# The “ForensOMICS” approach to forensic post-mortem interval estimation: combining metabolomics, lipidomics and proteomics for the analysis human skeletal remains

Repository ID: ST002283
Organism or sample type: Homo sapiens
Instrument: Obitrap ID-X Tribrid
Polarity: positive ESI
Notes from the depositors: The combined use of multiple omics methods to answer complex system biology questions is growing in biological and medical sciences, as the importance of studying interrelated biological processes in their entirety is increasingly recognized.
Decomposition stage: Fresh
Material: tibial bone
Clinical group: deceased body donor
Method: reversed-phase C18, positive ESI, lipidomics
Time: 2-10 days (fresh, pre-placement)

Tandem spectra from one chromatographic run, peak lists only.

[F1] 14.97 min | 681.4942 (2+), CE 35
Ion m/z    rel. int.
=====================
173.4582   100
133.0857   44
177.1122   25
221.1383   10
673.4814   9
664.4518   9
199.1261   8
312.6452   8
389.5105   7
516.2885   7

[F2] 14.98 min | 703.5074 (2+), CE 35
Ion m/z    rel. int.
=====================
173.4625   100
133.0858   69
177.1125   23
221.1384   19
173.4533   17
1124.8258  13
278.3501   11
941.0975   11
366.2271   11
341.3421   11

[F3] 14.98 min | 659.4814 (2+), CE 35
Ion m/z    rel. int.
=====================
173.4564   100
133.0858   66
173.4661   35
177.1123   23
221.1385   17
341.3428   16
1125.8303  14
680.0914   11
679.4082   10
256.5121   10

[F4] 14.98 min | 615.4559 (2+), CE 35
Ion m/z    rel. int.
=====================
133.0858   100
177.1120   52
173.4597   44
221.1383   21
117.0909   19
199.1255   12
341.3413   12
723.4346   9
784.4902   8
740.4631   7

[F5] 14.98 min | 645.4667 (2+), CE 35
Ion m/z    rel. int.
=====================
133.0858   100
177.1121   53
173.4563   32
221.1383   32
199.1253   15
117.0908   13
173.4655   13
313.3098   11
1053.7656  10
309.1913   9

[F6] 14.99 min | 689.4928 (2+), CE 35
Ion m/z    rel. int.
=====================
133.0857   100
173.4603   74
177.1120   47
221.1383   32
313.3100   16
199.1253   14
309.1903   13
1096.7936  11
872.5438   10
1141.8207  10

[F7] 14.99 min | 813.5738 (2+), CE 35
Ion m/z    rel. int.
=====================
173.4641   100
173.4545   70
177.1120   67
221.1382   31
813.5690   26
341.3410   24
155.3335   18
747.3290   18
878.4666   18
1048.6481  18

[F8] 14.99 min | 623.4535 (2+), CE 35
Ion m/z    rel. int.
=====================
133.0858   100
177.1121   50
173.4557   48
173.4653   31
221.1384   26
117.0909   17
313.3102   15
723.4343   14
357.3352   12
199.1252   12

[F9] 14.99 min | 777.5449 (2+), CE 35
Ion m/z    rel. int.
=====================
173.4586   100
133.0858   99
177.1121   63
221.1382   39
147.3532   38
147.3640   35
147.3341   21
1424.3149  18
568.6258   18
769.0330   17

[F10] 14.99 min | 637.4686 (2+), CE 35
Ion m/z    rel. int.
=====================
133.0857   100
177.1120   52
173.4563   48
173.4658   19
221.1384   19
117.0908   16
199.1251   11
740.4624   11
283.1754   10
341.3416   10

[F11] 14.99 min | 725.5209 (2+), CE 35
Ion m/z    rel. int.
=====================
133.0857   100
173.4600   69
177.1120   52
221.1383   28
341.3412   19
199.1259   12
725.5207   12
397.2445   11
385.3683   10
309.1902   10

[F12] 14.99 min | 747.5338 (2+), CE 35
Ion m/z    rel. int.
=====================
133.0858   100
177.1120   46
221.1383   20
173.4563   19
199.1253   13
341.3419   13
147.3579   11
739.5241   11
385.3687   9
397.2438   8

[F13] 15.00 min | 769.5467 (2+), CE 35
Ion m/z    rel. int.
=====================
133.0858   100
177.1121   44
173.4557   36
221.1385   22
173.4652   21
199.1252   16
385.3681   15
769.5424   15
341.3414   15
243.1511   15

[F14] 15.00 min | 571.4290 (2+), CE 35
Ion m/z    rel. int.
=====================
133.0857   100
173.4579   66
177.1120   46
221.1387   33
428.2623   20
199.1248   16
679.4110   14
265.1643   13
652.4124   13
117.0907   12

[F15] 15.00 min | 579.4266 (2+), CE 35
Ion m/z    rel. int.
=====================
133.0857   100
173.4613   79
177.1120   56
221.1382   30
313.3096   20
199.1252   16
635.3848   15
117.0909   13
450.2769   12
357.3360   10

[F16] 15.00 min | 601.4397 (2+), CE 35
Ion m/z    rel. int.
=====================
133.0858   100
173.4596   57
177.1121   47
221.1384   36
199.1251   17
313.3102   15
593.4250   13
265.1642   13
353.2180   13
740.4651   9

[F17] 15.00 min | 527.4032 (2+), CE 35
Ion m/z    rel. int.
=====================
133.0858   100
173.4597   98
177.1120   48
199.1250   21
221.1380   21
591.3584   19
384.2357   17
547.3320   17
510.4070   12
117.0909   12

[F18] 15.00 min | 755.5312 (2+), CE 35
Ion m/z    rel. int.
=====================
133.0858   100
173.4558   62
177.1121   38
173.4654   33
221.1383   29
313.3099   19
755.5305   17
309.1897   13
353.2177   11
199.1258   11
